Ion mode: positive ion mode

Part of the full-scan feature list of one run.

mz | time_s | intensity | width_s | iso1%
553.285 | 692 | 3.8e1 | 11 | -
558.183 | 692 | 3.2e1 | 4 | -
569.234 | 692 | 3.7e1 | 3 | -
568.231 | 692 | 3.3e1 | 3 | -
526.278 | 692 | 2.5e1 | 4 | -
184.995 | 692 | 2.2e1 | 8 | -
540.266 | 692 | 2.0e1 | 4 | -
523.769 | 692 | 1.9e1 | 5 | -
241.197 | 692 | 1.8e1 | 7 | -
1057.629 | 692 | 1.8e1 | 5 | -
497.316 | 693 | 6.6e1 | 12 | -
334.248 | 693 | 5.8e1 | 11 | -
259.214 | 693 | 4.5e1 | 12 | -
1077.502 | 693 | 3.1e1 | 4 | -
559.182 | 693 | 2.5e1 | 3 | -
500.283 | 693 | 1.8e1 | 6 | -
269.180 | 693 | 1.8e1 | 4 | -
540.755 | 693 | 1.8e1 | 8 | -
984.561 | 693 | 7.6e1 | 10 | 57
460.286 | 693 | 6.7e1 | 12 | -
1011.528 | 693 | 4.9e1 | 10 | -
259.209 | 693 | 4.4e1 | 4 | -
508.289 | 693 | 4.2e1 | 5 | -
997.637 | 693 | 4.2e1 | 9 | 68
560.191 | 693 | 3.4e1 | 10 | -
955.587 | 693 | 3.2e1 | 8 | -
471.155 | 693 | 3.1e1 | 4 | -
1080.513 | 693 | 2.0e1 | 5 | -
300.978 | 693 | 1.6e1 | 9 | -
1026.619 | 694 | 3.4e1 | 7 | -
563.200 | 694 | 2.9e1 | 3 | -
1077.518 | 694 | 2.6e1 | 8 | 64
511.260 | 694 | 2.3e1 | 11 | -
539.287 | 694 | 4.5e1 | 5 | -
543.287 | 694 | 4.5e1 | 4 | -
243.218 | 694 | 3.2e1 | 6 | -
262.232 | 694 | 2.2e1 | 5 | -
545.795 | 695 | 2.9e1 | 5 | -
431.210 | 695 | 1.9e1 | 6 | -
158.008 | 695 | 1.7e1 | 10 | -
412.211 | 695 | 5.5e1 | 5 | -
544.792 | 695 | 2.4e1 | 7 | -
596.318 | 695 | 2.0e1 | 4 | -
286.125 | 695 | 1.7e1 | 7 | -
139.992 | 696 | 3.2e1 | 6 | -
546.800 | 696 | 2.9e1 | 4 | -
574.248 | 696 | 1.7e1 | 3 | -
186.959 | 696 | 2.1e1 | 4 | -
545.791 | 697 | 3.4e1 | 4 | -
309.218 | 697 | 2.3e1 | 9 | -
581.285 | 697 | 2.0e1 | 8 | -
240.105 | 697 | 1.7e1 | 6 | -
632.211 | 697 | 1.7e1 | 5 | -
544.280 | 697 | 3.0e1 | 7 | -
143.966 | 697 | 2.7e1 | 4 | -
619.275 | 698 | 4.3e1 | 6 | -
547.382 | 698 | 3.4e1 | 4 | -
635.207 | 699 | 4.5e1 | 6 | 32
542.287 | 699 | 3.3e1 | 5 | -
311.026 | 699 | 2.0e1 | 3 | -
568.240 | 699 | 5.7e1 | 10 | -
543.282 | 699 | 5.1e1 | 6 | -
571.244 | 699 | 4.3e1 | 3 | 39
542.781 | 699 | 2.3e1 | 7 | -
561.384 | 700 | 5.0e1 | 5 | -
598.318 | 700 | 4.9e1 | 12 | -
515.323 | 700 | 3.9e1 | 13 | -
243.214 | 700 | 3.5e1 | 6 | -
286.126 | 700 | 2.7e1 | 4 | -
1052.611 | 700 | 3.1e1 | 2 | -
569.243 | 701 | 4.2e1 | 8 | -
112.519 | 701 | 1.9e1 | 9 | -
573.245 | 701 | 1.7e1 | 6 | -
311.029 | 702 | 2.1e1 | 2 | -
139.991 | 703 | 4.4e1 | 17 | -
130.970 | 703 | 1.9e1 | 24 | -
280.242 | 704 | 4.5e1 | 7 | -
619.292 | 704 | 3.1e1 | 4 | -
651.233 | 704 | 2.3e1 | 10 | -
653.228 | 705 | 2.8e1 | 4 | 35
143.962 | 706 | 2.6e1 | 5 | -
580.303 | 706 | 2.6e1 | 5 | -
113.017 | 706 | 1.9e1 | 21 | -
454.292 | 707 | 4.2e1 | 5 | -
143.965 | 708 | 3.4e1 | 6 | -
478.301 | 709 | 2.7e1 | 6 | -
110.020 | 710 | 3.4e1 | 20 | -
186.961 | 710 | 3.2e1 | 9 | -
1103.561 | 710 | 1.7e1 | 6 | -
523.287 | 710 | 5.0e1 | 6 | -
494.326 | 711 | 2.2e1 | 8 | -
507.279 | 712 | 5.1e1 | 5 | -
497.350 | 712 | 4.8e1 | 7 | -
454.300 | 712 | 5.8e1 | 8 | -
616.472 | 714 | 2.2e1 | 4 | -
490.272 | 715 | 3.1e1 | 8 | -
141.960 | 715 | 2.6e1 | 4 | -
497.345 | 716 | 5.2e1 | 5 | -
158.006 | 716 | 1.6e1 | 11 | -
471.254 | 718 | 4.6e1 | 10 | -
415.230 | 718 | 4.4e1 | 8 | -
128.955 | 718 | 2.4e1 | 18 | -
529.410 | 718 | 2.2e1 | 5 | -
112.518 | 718 | 2.0e1 | 12 | -
261.228 | 718 | 4.6e1 | 12 | -
455.225 | 718 | 2.5e1 | 5 | -
512.414 | 718 | 1.9e1 | 5 | -
507.276 | 719 | 6.1e1 | 3 | -
291.254 | 719 | 4.7e1 | 3 | -
487.158 | 719 | 1.7e1 | 7 | -
366.330 | 719 | 7.4e1 | 3 | -
616.464 | 720 | 2.5e1 | 5 | -
111.522 | 720 | 3.8e1 | 21 | -
352.310 | 721 | 2.6e1 | 7 | -
573.461 | 721 | 1.7e1 | 5 | -
572.450 | 721 | 5.2e1 | 9 | 33
485.393 | 721 | 4.1e1 | 10 | -
441.366 | 721 | 3.9e1 | 8 | -
434.244 | 722 | 1.9e1 | 3 | -
528.412 | 722 | 6.9e1 | 9 | -
438.377 | 722 | 2.1e1 | 5 | -
511.392 | 722 | 2.0e1 | 5 | -
489.340 | 723 | 4.1e1 | 8 | -
446.324 | 723 | 3.0e1 | 7 | -
533.380 | 724 | 2.6e1 | 7 | -
467.366 | 724 | 3.4e1 | 7 | -
512.421 | 724 | 2.3e1 | 4 | 43
533.362 | 724 | 2.0e1 | 3 | -
490.361 | 724 | 1.7e1 | 3 | -
423.337 | 725 | 6.6e1 | 10 | -
158.966 | 725 | 5.7e1 | 30 | -
467.356 | 725 | 4.1e1 | 3 | -
113.966 | 725 | 3.2e1 | 9 | -
459.334 | 725 | 2.4e1 | 5 | -
261.233 | 725 | 1.9e1 | 6 | -
313.246 | 725 | 6.5e1 | 8 | -
415.310 | 725 | 4.1e1 | 5 | -
143.965 | 725 | 2.3e1 | 9 | -
468.392 | 726 | 6.4e1 | 9 | 29
140.996 | 726 | 2.9e1 | 13 | -
322.295 | 726 | 2.5e1 | 7 | -
436.288 | 727 | 3.4e1 | 4 | -
393.325 | 727 | 2.5e1 | 10 | -
415.304 | 728 | 4.4e1 | 4 | -
367.330 | 728 | 2.6e1 | 9 | -
433.246 | 728 | 3.4e1 | 4 | -
481.326 | 728 | 2.4e1 | 5 | -
598.301 | 729 | 2.7e1 | 5 | -
113.020 | 729 | 1.8e1 | 6 | -
394.358 | 729 | 3.2e1 | 9 | -
327.259 | 729 | 2.3e1 | 6 | -
597.311 | 730 | 3.9e1 | 5 | -
371.284 | 730 | 3.6e1 | 18 | -
115.968 | 730 | 3.0e1 | 33 | -
480.318 | 731 | 6.1e1 | 4 | -
128.958 | 731 | 1.9e1 | 6 | -
349.301 | 732 | 4.3e1 | 13 | -
143.967 | 733 | 2.9e1 | 4 | -
276.634 | 733 | 1.9e1 | 9 | -
597.301 | 734 | 5.7e1 | 5 | -
518.328 | 734 | 4.5e1 | 9 | -
297.148 | 734 | 2.7e1 | 3 | -
240.110 | 734 | 2.4e1 | 6 | -
481.318 | 734 | 2.4e1 | 6 | -
380.339 | 735 | 2.1e1 | 8 | -
480.313 | 736 | 6.7e1 | 7 | -
141.964 | 737 | 3.7e1 | 3 | -
143.962 | 737 | 2.9e1 | 7 | -
141.001 | 737 | 2.5e1 | 6 | -
412.217 | 737 | 1.8e1 | 6 | -
349.302 | 737 | 2.2e1 | 4 | -
433.238 | 739 | 4.3e1 | 10 | -
112.520 | 739 | 2.8e1 | 14 | -
113.967 | 740 | 3.4e1 | 45 | -
335.264 | 742 | 7.3e1 | 21 | -
223.990 | 742 | 1.8e1 | 4 | -
140.997 | 743 | 2.3e1 | 11 | -
110.020 | 744 | 3.9e1 | 64 | -
158.969 | 744 | 4.3e1 | 4 | -
115.970 | 744 | 3.1e1 | 9 | -
128.957 | 746 | 2.1e1 | 12 | -
184.988 | 747 | 3.7e1 | 9 | -
182.967 | 747 | 2.3e1 | 6 | -
482.317 | 749 | 1.6e1 | 5 | -
524.362 | 749 | 4.6e1 | 3 | -
101.073 | 750 | 2.0e1 | 3 | -
517.376 | 752 | 2.1e1 | 8 | -
223.997 | 752 | 2.1e1 | 4 | -
556.452 | 753 | 2.1e1 | 6 | -
158.009 | 753 | 1.9e1 | 4 | -
158.966 | 755 | 4.6e1 | 27 | -
512.422 | 755 | 4.3e1 | 12 | -
143.963 | 756 | 3.1e1 | 4 | -
128.955 | 756 | 1.8e1 | 18 | -
223.993 | 757 | 1.8e1 | 9 | -
149.026 | 758 | 3.3e1 | 11 | -
182.973 | 758 | 2.8e1 | 7 | -
117.962 | 759 | 1.7e1 | 5 | -
141.965 | 760 | 4.1e1 | 9 | -
184.992 | 760 | 3.8e1 | 8 | -
